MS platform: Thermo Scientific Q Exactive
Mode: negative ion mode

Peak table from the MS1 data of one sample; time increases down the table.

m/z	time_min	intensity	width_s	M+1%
223.122	17.22	4.1e5	2	-
602.977	17.22	4.0e5	3	-
850.525	17.22	3.5e5	2	-
344.814	17.22	2.4e5	9	-
594.990	17.23	1.3e6	26	-
291.008	17.23	1.3e6	52	10
685.977	17.23	6.1e5	3	-
305.231	17.23	5.0e5	2	-
874.484	17.23	4.6e5	2	-
143.108	17.23	3.4e5	11	-
688.945	17.23	2.4e5	3	-
306.197	17.23	2.0e5	14	-
586.975	17.23	1.6e6	18	-
792.984	17.23	4.8e5	2	-
763.463	17.23	4.4e5	3	87
387.321	17.23	4.0e5	2	-
659.001	17.23	4.0e5	8	-
944.508	17.23	3.3e5	2	-
677.466	17.23	2.7e5	3	-
183.014	17.24	3.3e5	15	-
781.003	17.24	4.7e5	2	-
263.149	17.24	3.2e5	14	-
673.974	17.24	2.8e5	3	-
927.470	17.24	2.8e5	2	-
897.946	17.24	2.4e5	3	-
225.994	17.25	3.7e5	2	-
759.468	17.25	2.4e5	6	-
387.269	17.25	1.3e6	17	-
78.959	17.25	1.1e6	4	-
122.022	17.25	7.8e5	36	-
140.798	17.25	6.4e5	4	-
429.024	17.25	4.5e5	7	-
469.353	17.26	5.6e5	16	-
687.020	17.26	4.4e5	3	-
735.006	17.26	4.1e5	3	-
494.996	17.26	3.2e5	2	-
829.490	17.26	2.8e5	3	-
280.979	17.26	8.4e5	39	-
714.956	17.26	7.4e5	40	-
639.956	17.26	4.0e5	3	-
861.962	17.26	2.9e5	3	-
142.327	17.26	2.3e5	2	-
139.724	17.26	1.9e5	10	-
612.002	17.27	3.1e5	3	-
891.526	17.27	3.1e5	5	-
155.033	17.27	2.7e5	2	-
347.021	17.27	7.2e5	19	-
821.504	17.27	6.1e5	5	-
903.507	17.27	4.1e5	3	-
643.979	17.27	3.9e5	2	-
659.001	17.27	3.3e5	4	-
973.027	17.27	2.7e5	3	-
645.476	17.27	2.7e5	5	-
820.964	17.27	2.4e5	3	-
120.035	17.28	3.7e5	3	-
729.976	17.28	3.4e5	3	-
156.998	17.28	3.3e5	5	-
698.999	17.28	7.7e5	2	-
927.968	17.28	4.4e5	3	-
412.992	17.28	3.8e5	2	-
674.538	17.28	3.3e5	3	-
627.976	17.29	1.6e6	35	-
512.986	17.29	1.2e6	18	-
223.146	17.29	7.9e5	2	-
305.226	17.29	7.7e5	5	-
669.479	17.29	7.7e5	19	47
758.967	17.29	6.4e5	4	-
546.474	17.29	5.9e5	3	-
796.960	17.29	5.6e5	3	-
833.484	17.29	5.1e5	11	-
688.974	17.29	4.2e5	3	-
712.964	17.29	4.0e5	2	-
942.940	17.29	3.9e5	1	-
534.995	17.29	3.6e5	2	-
592.976	17.29	3.3e5	4	-
774.976	17.29	3.2e5	4	-
262.875	17.29	3.1e5	4	-
142.076	17.29	3.0e5	2	-
529.969	17.29	2.8e5	4	-
967.968	17.29	2.6e5	3	-
106.041	17.29	6.6e5	2	-
521.970	17.29	5.1e5	3	-
387.314	17.29	4.1e5	6	-
602.977	17.29	3.7e5	3	-
139.731	17.29	3.2e5	3	-
534.982	17.30	4.0e5	2	-
180.932	17.30	3.0e5	11	-
840.970	17.30	5.5e5	3	-
776.510	17.30	2.9e5	3	-
591.993	17.30	2.3e5	4	-
562.971	17.31	5.5e5	5	-
331.000	17.31	2.7e5	2	-
604.474	17.31	2.6e5	4	-
633.980	17.31	3.0e5	5	-
677.465	17.31	2.8e5	4	-
985.507	17.31	2.7e5	2	-
444.985	17.32	4.6e5	6	-
721.959	17.32	4.0e5	2	76
628.478	17.32	7.3e5	6	-
822.980	17.32	6.4e5	13	-
850.525	17.32	6.2e5	3	-
222.918	17.32	3.5e5	2	-
526.988	17.32	3.2e5	3	-
97.026	17.32	3.2e5	2	-
923.471	17.32	2.8e5	2	-
841.470	17.32	2.8e5	3	-
636.043	17.32	2.1e5	12	-
849.985	17.32	2.0e5	7	-
718.466	17.33	3.9e5	2	-
304.861	17.33	3.0e5	2	-
124.002	17.33	3.0e5	2	-
551.443	17.33	2.2e5	16	-
569.007	17.33	5.1e5	2	-
659.001	17.33	4.5e5	4	-
594.962	17.33	4.3e5	2	-
915.487	17.33	3.8e5	3	-
142.325	17.33	3.4e5	3	-
844.964	17.34	1.6e6	28	-
750.981	17.34	1.5e6	30	-
832.983	17.34	1.1e6	16	30
635.992	17.34	7.8e5	11	-
665.485	17.34	5.3e5	2	-
797.543	17.34	4.5e5	3	-
534.994	17.34	4.1e5	4	-
922.972	17.34	3.7e5	6	-
139.729	17.34	2.9e5	2	-
767.983	17.34	2.8e5	5	-
336.971	17.34	2.5e5	1	-
222.895	17.34	8.0e5	6	-
82.003	17.35	8.6e5	2	-
471.985	17.35	3.8e5	5	-
570.987	17.35	2.9e5	1	-
78.959	17.35	1.1e6	4	-
583.482	17.35	4.1e5	10	-
389.006	17.35	3.7e5	5	-
462.937	17.35	3.1e5	3	-
874.988	17.35	2.2e5	2	-
198.976	17.36	6.5e5	17	-
73.029	17.36	4.1e5	2	-
97.027	17.36	2.9e5	2	-
82.003	17.36	5.6e5	1	-
561.975	17.36	5.1e5	2	-
361.993	17.37	2.3e5	15	-
226.028	17.37	3.3e5	3	-
331.001	17.37	2.6e5	2	-
167.065	17.37	2.5e5	3	-
386.784	17.38	1.4e6	10	10
305.228	17.38	7.8e5	5	-
468.706	17.38	6.4e5	9	-
624.484	17.38	5.5e5	2	-
576.973	17.38	5.4e5	3	-
239.997	17.38	4.8e5	2	-
563.514	17.38	4.7e5	1	-
829.491	17.38	4.6e5	1	-
770.947	17.38	4.2e5	2	-
553.960	17.38	3.7e5	2	-
550.621	17.38	3.2e5	9	-
139.732	17.38	2.1e5	3	-
78.959	17.38	1.1e6	2	-
710.481	17.38	8.1e5	15	-
860.995	17.38	5.4e5	17	-
659.002	17.38	4.9e5	4	-
717.017	17.38	4.6e5	9	-
488.984	17.38	3.2e5	2	-
763.963	17.38	2.5e5	2	-
779.963	17.38	2.4e5	2	-
644.975	17.39	8.4e5	5	-
562.972	17.39	5.5e5	8	-
694.506	17.39	3.9e5	2	-
899.013	17.39	3.7e5	1	-
210.000	17.39	2.9e5	7	-
652.962	17.39	2.7e5	3	-
845.466	17.39	3.3e5	4	-
471.009	17.40	9.6e5	53	-
728.022	17.40	4.5e5	2	-
591.992	17.40	3.8e5	2	-
792.483	17.40	7.5e5	10	-
685.977	17.40	6.0e5	5	-
676.993	17.40	4.4e5	4	-
673.028	17.40	3.7e5	6	-
823.011	17.40	3.5e5	2	-
630.960	17.40	3.1e5	2	-
804.464	17.40	2.8e5	3	-
956.488	17.41	3.6e5	7	-
82.003	17.41	7.9e5	5	-
141.235	17.41	6.6e5	4	-
817.009	17.41	6.5e5	2	-
493.492	17.41	4.7e5	5	-
810.024	17.41	4.6e5	2	-
778.992	17.42	1.1e6	38	-
140.798	17.42	7.2e5	3	-
674.037	17.42	6.6e5	1	-
833.485	17.42	6.5e5	6	-
891.526	17.42	5.8e5	5	-
387.320	17.42	4.5e5	10	-
863.006	17.42	4.3e5	2	-
142.320	17.42	3.6e5	9	-
128.005	17.42	3.5e5	2	-
78.959	17.43	1.1e6	6	-
142.074	17.43	7.9e5	8	-
